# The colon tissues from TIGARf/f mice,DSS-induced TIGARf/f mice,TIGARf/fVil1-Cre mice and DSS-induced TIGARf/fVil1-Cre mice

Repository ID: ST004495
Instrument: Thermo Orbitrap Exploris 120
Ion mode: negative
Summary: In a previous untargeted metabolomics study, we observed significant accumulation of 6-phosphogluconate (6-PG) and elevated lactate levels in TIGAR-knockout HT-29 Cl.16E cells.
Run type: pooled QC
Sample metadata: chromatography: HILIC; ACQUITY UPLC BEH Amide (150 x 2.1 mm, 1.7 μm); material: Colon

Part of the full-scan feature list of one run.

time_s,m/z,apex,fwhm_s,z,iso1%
304,348.104,2.7e5,9,1,19
304,124.040,2.1e5,6,-,-
305,312.130,3.0e5,2,1,17
305,152.072,2.3e5,7,-,-
305,222.098,7.4e5,3,1,9
305,426.082,2.2e5,7,1,21
305,258.075,4.8e5,2,-,-
305,93.021,2.4e5,24,-,-
305,285.094,2.3e5,3,-,-
305,260.072,2.0e5,2,-,-
306,164.072,4.8e5,6,1,12
306,99.028,4.8e5,1,1,15
306,210.038,3.0e5,3,-,-
306,254.034,2.7e5,3,-,-
306,321.130,2.2e5,2,-,-
306,112.922,3.6e5,2,-,-
307,180.028,6.6e5,5,1,8
307,219.039,4.2e5,3,1,10
307,256.014,2.5e5,3,-,-
307,183.002,1.1e6,6,1,4
308,221.067,4.0e5,6,1,10
308,119.017,2.6e5,32,-,-
308,218.958,2.9e5,26,-,-
308,463.012,1.6e5,28,-,-
308,125.024,1.7e5,8,-,-
308,120.032,3.9e5,13,-,-
310,305.023,3.4e5,30,-,-
310,130.087,7.4e5,4,1,7
310,212.090,1.8e5,4,-,-
311,116.929,2.2e5,3,-,-
311,347.109,1.6e5,11,-,-
311,357.061,6.6e5,2,1,20
311,119.017,3.0e5,4,-,-
311,254.034,2.7e5,3,-,-
311,116.973,2.3e5,29,-,-
311,379.043,1.5e5,2,1,26
312,120.032,3.5e5,1,-,-
312,119.947,2.4e5,6,-,-
312,100.004,2.0e5,6,-,-
313,129.019,1.7e5,2,-,-
314,162.940,2.8e5,10,-,-
314,189.040,8.1e5,3,1,7
314,129.019,2.4e5,4,-,-
315,170.833,3.9e5,1,-,-
315,168.836,2.3e5,1,-,-
315,172.830,2.3e5,1,-,-
315,202.026,1.8e5,27,-,-
315,116.929,2.7e5,2,-,-
315,119.017,3.8e5,4,-,-
316,282.084,6.0e5,2,1,11
316,73.030,2.7e5,3,-,-
316,111.020,4.4e5,1,-,-
316,158.939,5.7e5,30,-,-
316,130.051,5.3e5,2,1,6
316,75.009,3.4e5,7,-,-
316,88.040,2.9e5,2,-,-
316,223.954,2.5e5,26,-,-
316,203.023,2.2e5,28,-,-
316,155.010,1.6e5,2,-,-
317,352.124,3.9e5,3,1,15
317,220.996,2.8e5,28,-,-
317,176.002,1.9e5,2,-,-
317,111.020,6.4e5,2,1,6
317,112.922,2.9e5,1,-,-
317,213.017,2.8e5,9,-,-
317,169.878,2.1e5,32,-,-
317,84.009,2.0e5,5,-,-
317,87.009,1.3e6,3,1,3
317,119.017,5.5e5,4,-,-
317,287.994,5.4e5,6,-,-
317,75.009,3.6e5,3,-,-
317,117.019,3.5e5,4,-,-
317,177.040,2.9e5,3,-,-
317,167.878,2.3e5,33,-,-
317,159.030,2.1e5,3,-,-
317,267.073,1.8e5,3,-,-
317,276.073,1.7e5,4,-,-
317,72.993,1.6e5,7,-,-
317,147.030,1.6e5,3,-,-
318,99.009,3.2e5,4,-,-
318,71.014,2.5e5,7,-,-
318,129.019,2.3e5,2,-,-
318,211.929,1.7e5,6,-,-
318,196.994,1.7e5,21,-,-
318,244.965,3.9e5,43,-,-
318,221.031,2.1e5,5,-,-
318,283.029,1.6e5,26,-,-
318,169.062,1.5e5,2,-,-
318,130.087,5.8e5,4,1,7
318,120.032,3.7e5,7,-,-
318,83.025,2.1e5,44,-,-
318,231.978,1.6e5,52,-,-
319,118.993,3.9e5,24,-,-
319,116.035,2.3e5,1,-,-
319,236.971,6.1e5,30,-,-
319,242.967,5.8e5,47,-,-
320,116.035,4.2e5,2,-,-
320,112.923,2.9e5,5,-,-
320,222.098,6.4e5,2,1,8
320,116.929,2.5e5,6,-,-
320,258.075,2.3e5,2,-,-
321,119.947,2.1e5,13,-,-
322,120.032,3.5e5,2,-,-
322,374.992,3.6e5,18,-,-
322,123.902,1.8e5,3,-,-
322,232.975,2.2e5,26,-,-
323,101.024,3.4e5,1,-,-
323,88.040,3.2e5,2,-,-
323,170.833,1.9e5,1,-,-
323,202.987,1.6e5,27,-,-
324,240.970,1.0e6,45,-,-
324,299.006,9.2e5,28,-,-
324,143.991,6.1e5,11,-,-
324,174.992,3.6e5,28,-,-
324,381.009,3.0e5,27,-,-
324,219.978,2.2e5,28,-,-
324,478.986,2.1e5,26,-,-
324,134.047,7.6e5,2,-,-
324,302.055,4.6e5,2,-,-
324,116.929,2.4e5,10,-,-
325,120.032,3.6e5,2,-,-
325,112.922,2.6e5,1,-,-
325,257.043,5.4e5,5,-,-
325,284.062,4.4e5,5,1,10
325,87.020,3.3e5,4,-,-
325,123.902,2.1e5,10,-,-
325,259.040,1.8e5,5,-,-
325,165.034,8.1e5,2,1,5
325,103.040,4.2e5,3,-,-
325,113.024,3.9e5,4,1,6
325,396.982,1.8e5,22,-,-
325,203.056,1.5e5,5,-,-
326,221.067,6.6e5,4,1,9
326,186.002,3.4e5,6,-,-
326,125.043,1.6e5,36,-,-
327,183.027,4.2e5,5,1,8
327,112.923,2.7e5,3,-,-
327,111.020,2.3e5,11,-,-
328,531.351,3.6e5,3,1,27
328,119.017,3.7e5,4,-,-
328,87.020,3.2e5,4,-,-
328,160.062,1.9e5,2,-,-
329,129.031,2.1e5,4,-,-
329,82.030,1.9e5,1,-,-
329,154.037,2.3e5,5,-,-
329,229.008,2.1e5,4,-,-
329,214.008,1.6e5,4,-,-
329,144.030,3.3e5,4,1,7
329,86.025,1.6e5,5,-,-
330,126.020,3.7e5,3,-,-
330,112.922,2.6e5,2,-,-
331,251.071,3.6e5,2,1,9
332,181.048,1.2e6,2,1,6
332,138.042,5.6e5,2,1,4
332,139.026,2.0e5,2,-,-
332,253.060,1.7e5,2,-,-
333,154.947,1.9e5,25,-,-
333,392.081,4.3e5,2,1,14
333,162.940,3.7e5,16,-,-
333,757.519,2.8e5,1,1,43
333,172.958,2.0e5,25,-,-
333,119.017,6.1e5,3,-,-
333,120.032,3.7e5,4,-,-
333,204.078,2.7e5,3,-,-
333,498.355,2.6e5,2,1,34
333,470.323,1.5e5,2,-,-
334,75.009,5.7e5,3,-,-
334,244.083,5.7e5,1,1,11
334,154.051,5.0e5,1,-,-
334,263.097,3.9e5,1,1,13
334,87.009,3.6e5,4,-,-
334,233.087,2.2e5,1,-,-
334,249.150,2.2e5,2,1,13
334,126.056,2.2e5,1,-,-
334,403.000,1.8e5,27,-,-
334,82.030,1.8e5,2,-,-
334,203.094,1.4e5,2,-,-
334,221.031,9.5e5,1,-,-
334,754.545,5.1e5,1,1,31
334,223.020,4.8e5,30,1,6
334,467.349,2.3e5,2,1,35
334,179.056,1.5e5,2,-,-
334,320.997,7.3e5,2,1,9
334,159.965,6.3e5,7,-,-
334,418.974,5.3e5,2,1,10
334,495.380,3.5e5,1,1,25
334,516.951,3.2e5,2,-,-
335,314.980,4.5e5,6,1,9
335,152.996,3.6e5,2,-,-
335,688.809,3.1e5,4,-,-
335,328.900,2.8e5,4,-,-
335,435.951,3.8e5,5,-,-
335,786.787,2.9e5,4,-,-
335,428.875,1.6e5,3,-,-
336,826.856,7.0e5,4,1,23
336,71.876,6.9e5,1,-,-
336,510.934,4.6e5,5,1,14
336,337.974,4.2e5,5,-,-
336,882.764,3.8e5,4,-,-
336,412.957,3.7e5,5,-,-
336,355.919,3.6e5,5,-,-
336,408.911,3.3e5,4,-,-
336,730.837,3.1e5,3,1,28
336,608.911,2.6e5,4,-,-
336,706.888,2.3e5,4,-,-
336,551.873,1.9e5,4,-,-
336,338.929,1.3e6,3,-,-
336,454.917,1.1e6,3,1,15
336,748.850,1.0e6,2,1,16
336,552.896,1.0e6,3,1,15
336,1038.783,9.0e5,2,1,34
336,356.940,8.5e5,3,-,-
336,730.877,6.5e5,4,1,18
336,534.883,6.1e5,2,-,-
336,203.087,4.7e5,3,-,-
336,506.888,3.8e5,4,-,-
336,588.834,3.4e5,4,-,-
336,980.742,3.4e5,3,-,-
336,453.896,3.2e5,4,-,-
336,340.927,3.1e5,3,-,-
336,72.098,2.8e5,3,-,-
336,438.904,2.7e5,3,-,-
336,426.877,2.4e5,3,-,-
336,93.021,2.3e5,20,-,-
336,828.813,2.1e5,3,-,-
336,93.649,2.0e5,2,-,-
336,590.832,1.8e5,3,-,-
336,649.849,1.8e5,4,-,-
336,82.984,1.8e5,2,-,-
336,524.854,1.7e5,3,-,-
336,722.806,1.6e5,2,-,-
336,436.906,9.1e5,3,-,-
336,846.827,7.6e5,3,1,22
336,436.945,7.3e5,5,-,-
336,632.860,5.6e5,3,1,15
336,944.804,5.0e5,2,1,17
336,240.952,4.8e5,3,-,-
336,120.032,4.1e5,8,-,-
336,82.762,3.9e5,3,-,-
336,924.833,3.5e5,3,1,34
336,884.764,2.5e5,4,1,29
336,1042.781,2.5e5,3,-,-
336,604.865,2.5e5,3,-,-
336,335.929,2.5e5,3,-,-
336,536.882,2.1e5,2,-,-
336,143.971,1.8e5,3,-,-
336,923.789,1.7e5,2,-,-
336,622.832,1.6e5,4,-,-
336,508.886,1.5e5,4,-,-
337,686.811,6.4e5,3,1,19
337,139.976,5.3e5,2,-,-
337,784.788,4.2e5,4,1,25
337,828.856,3.4e5,4,1,22
337,310.934,3.1e5,4,-,-
337,132.946,2.8e5,5,-,-
337,982.740,2.5e5,3,-,-
337,187.001,1.5e5,3,-,-
337,632.900,7.3e5,4,1,16
337,534.923,6.0e5,5,-,-
337,729.882,2.4e5,4,-,-
337,1022.809,1.7e5,4,-,-
337,163.061,1.6e5,3,-,-
338,338.968,6.2e5,5,-,-
338,616.927,1.5e5,2,-,-
338,712.905,2.6e5,3,-,-
338,768.813,1.7e5,3,-,-
338,810.882,1.5e5,3,-,-
339,516.951,4.8e5,2,1,14
339,614.928,4.3e5,3,1,17
339,670.837,1.6e5,4,-,-
339,320.997,1.3e6,3,1,8
339,418.974,8.4e5,3,1,13
339,500.977,1.7e5,7,-,-
339,494.959,1.6e5,7,-,-
339,87.009,8.4e5,1,-,-
339,113.024,4.2e5,1,-,-
339,495.380,3.4e5,4,1,31
339,467.349,2.5e5,3,1,25
339,202.072,1.6e5,4,-,-
339,249.150,2.0e5,7,-,-
339,439.317,1.6e5,4,1,27
339,191.984,1.5e5,4,-,-
340,328.045,2.6e5,2,-,-
340,294.987,1.8e5,4,-,-
340,223.028,1.8e5,7,-,-
340,170.046,2.4e5,5,-,-
340,184.062,2.3e5,5,-,-
341,119.017,1.1e6,5,-,-
341,244.083,3.6e5,5,-,-
341,99.009,2.5e5,6,-,-
341,287.994,2.3e5,5,1,21
341,409.311,1.3e6,7,1,31
341,85.029,4.6e5,2,-,-
341,129.019,3.5e5,3,-,-
341,88.004,2.9e5,8,-,-
341,260.078,9.5e5,5,1,13
341,75.009,5.1e5,7,-,-
341,161.046,4.4e5,5,1,9
341,263.059,2.6e5,3,-,-
341,73.030,2.2e5,8,-,-
341,131.035,2.0e5,5,-,-
341,172.958,1.6e5,6,-,-
341,119.035,9.2e5,5,1,5
341,140.035,5.5e5,5,1,7
341,198.075,4.5e5,3,1,9
341,143.035,3.2e5,5,1,9
341,98.025,2.4e5,12,-,-
341,149.046,1.8e5,5,-,-
341,269.088,1.8e5,5,-,-
341,201.049,1.6e5,4,-,-
342,296.135,2.9e5,3,1,14
342,203.094,1.5e5,7,-,-
342,262.093,1.5e5,6,-,-
342,127.001,2.2e5,9,-,-
342,152.996,1.8e5,5,-,-
342,143.991,5.5e5,6,-,-
342,498.355,2.6e5,6,1,29
342,162.940,1.8e5,4,-,-
342,470.323,1.6e5,6,1,25
342,204.078,2.0e5,7,1,16
343,403.000,3.0e5,7,1,12
343,111.020,2.4e5,6,-,-
343,151.018,1.7e5,2,-,-
344,139.026,8.0e5,2,1,6
344,120.032,3.3e5,2,-,-
344,96.020,3.2e5,3,-,-
344,223.020,8.4e5,7,-,-
344,305.023,7.8e5,5,-,-
344,166.029,3.9e5,2,-,-
344,299.006,3.2e5,7,-,-
344,387.026,3.1e5,4,-,-
344,179.997,2.0e5,2,-,-
344,314.065,1.5e5,4,-,-
344,146.966,1.2e6,4,-,-
344,325.089,1.7e5,4,-,-
344,79.957,1.5e5,1,-,-
344,196.994,1.5e5,7,-,-
344,154.947,1.5e5,7,-,-
345,215.033,1.2e6,3,1,8
345,367.105,5.4e5,2,1,14
345,341.083,4.7e5,4,-,-
345,242.052,2.8e5,4,-,-
345,83.025,2.5e5,5,-,-
345,84.009,1.6e5,4,-,-
345,144.030,5.8e5,3,-,-
345,304.071,3.4e5,2,-,-
345,224.959,2.9e5,1,-,-
345,188.014,2.3e5,2,-,-
345,221.984,1.9e5,2,-,-
345,210.981,1.7e5,1,-,-
345,403.102,1.0e6,4,1,14
345,364.091,4.1e5,4,-,-
345,580.971,3.8e5,1,-,-
345,387.107,2.6e5,4,-,-
345,110.985,1.8e5,1,-,-
345,515.978,1.5e5,1,-,-
346,558.989,4.3e5,3,-,-
346,433.974,3.8e5,3,-,-
346,82.030,3.4e5,3,-,-
346,574.963,1.5e5,2,-,-
346,261.979,1.5e5,2,-,-
346,272.008,3.2e5,4,-,-
346,278.981,3.0e5,2,-,-
346,165.019,2.7e5,3,-,-
346,116.929,2.4e5,9,-,-
346,648.045,1.7e5,2,-,-
346,346.990,1.5e5,3,-,-
346,537.007,8.0e5,3,1,14
346,273.000,6.3e5,4,-,-
346,646.048,5.4e5,2,-,-
346,281.997,3.4e5,4,-,-
346,106.981,3.3e5,2,-,-
346,411.993,2.7e5,2,-,-
346,80.965,2.7e5,2,-,-
346,121.030,2.6e5,3,-,-
346,912.051,2.5e5,2,-,-
346,136.892,1.8e5,2,-,-
346,352.987,1.5e5,3,-,-
346,94.981,1.5e5,5,-,-
346,125.004,8.2e5,3,-,-
346,999.110,6.9e5,2,1,38
346,396.018,6.8e5,3,-,-
346,787.037,5.1e5,2,-,-
346,122.976,4.3e5,2,-,-
346,134.895,4.2e5,2,-,-
346,662.022,2.9e5,2,-,-
346,936.603,2.6e5,1,1,75
346,81.953,2.6e5,2,-,-
346,93.021,2.5e5,10,-,-
346,205.922,1.7e5,2,-,-
346,135.971,1.5e5,2,-,-
347,202.079,1.3e6,3,1,15
347,771.063,8.0e5,2,1,19
347,896.077,4.4e5,2,1,29
347,137.987,3.8e5,2,-,-
347,443.081,1.7e5,2,-,-
347,789.033,1.6e5,2,-,-
347,211.001,4.8e5,2,-,-
347,116.035,4.4e5,2,-,-
347,203.087,2.9e5,3,-,-
